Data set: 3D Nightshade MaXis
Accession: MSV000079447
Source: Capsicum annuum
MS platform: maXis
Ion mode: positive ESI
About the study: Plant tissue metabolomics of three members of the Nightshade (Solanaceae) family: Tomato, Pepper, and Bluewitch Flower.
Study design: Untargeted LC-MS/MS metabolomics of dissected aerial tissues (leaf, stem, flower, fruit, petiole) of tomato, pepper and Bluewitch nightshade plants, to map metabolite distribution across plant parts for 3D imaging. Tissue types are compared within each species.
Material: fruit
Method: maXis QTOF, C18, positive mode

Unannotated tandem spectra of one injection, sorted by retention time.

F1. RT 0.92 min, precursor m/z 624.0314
(622.0290,100.0) (540.0048,14.2) (477.9843,8.2) (558.0159,6.8) (475.9948,4.5) (331.9514,4.4) (393.9686,4.0) (455.9867,3.9)

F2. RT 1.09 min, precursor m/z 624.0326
(622.0292,100.0) (540.0027,18.1) (477.9881,7.7) (558.0135,6.5) (624.0322,5.3) (455.9832,5.3) (475.9920,5.3) (413.9733,5.1) (331.9515,4.5) (393.9702,3.9)

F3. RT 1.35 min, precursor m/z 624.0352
(622.0289,100.0) (540.0051,16.9) (477.9879,7.0) (393.9681,4.4) (558.0165,4.0) (455.9855,3.6) (413.9746,3.5) (331.9527,3.1)

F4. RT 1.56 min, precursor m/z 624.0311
(622.0287,100.0) (540.0057,15.9) (477.9866,8.5) (475.9926,6.4) (558.0129,4.6) (624.0337,4.5) (331.9541,4.2) (393.9664,4.0) (541.0060,3.8) (455.9839,3.5)

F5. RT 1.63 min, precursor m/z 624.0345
(622.0290,100.0) (540.0051,14.2) (475.9918,6.8) (393.9680,5.2) (558.0137,5.1) (477.9879,4.7) (541.0081,4.0) (455.9863,3.2)

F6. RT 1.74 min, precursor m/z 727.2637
(213.0728,100.0) (375.1253,35.7) (376.1283,10.6) (214.0737,6.8) (377.1252,3.3) (151.0761,3.2)

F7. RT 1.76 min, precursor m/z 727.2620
(213.0724,100.0) (375.1246,51.8) (214.0763,13.6) (376.1280,6.8) (185.0399,4.3) (151.0712,4.1) (377.1318,3.3)

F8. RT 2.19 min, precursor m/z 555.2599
(555.2613,100.0) (215.1367,7.3) (393.2089,5.0)

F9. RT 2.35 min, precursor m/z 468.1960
(468.1959,100.0) (304.1494,15.8) (230.1006,10.8) (160.1077,8.5) (248.1154,7.0) (269.1100,6.0) (125.0724,5.8) (412.1609,4.2) (147.0461,4.1)

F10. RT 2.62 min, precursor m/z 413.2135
(413.2136,100.0) (411.1946,10.9) (203.0492,2.5) (209.0428,2.0) (177.0209,1.9)

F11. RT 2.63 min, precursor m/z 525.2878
(525.2874,100.0) (297.0735,12.8) (177.0172,4.0) (124.0405,3.5) (268.0806,3.2) (505.1789,2.7) (219.1021,2.6) (250.0787,1.7) (473.1465,1.7) (127.0413,1.5)
(148.0535,1.4) (269.0804,1.4) (131.0518,1.4)

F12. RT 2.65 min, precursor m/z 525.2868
(525.2872,100.0) (219.0988,24.6) (297.0755,16.2) (268.0811,7.8) (177.0182,5.8) (298.0810,5.8) (189.0889,5.6) (106.0365,5.1) (250.0719,4.8) (163.0738,4.6)
(412.1408,4.2) (131.0471,4.1) (124.0388,4.0)
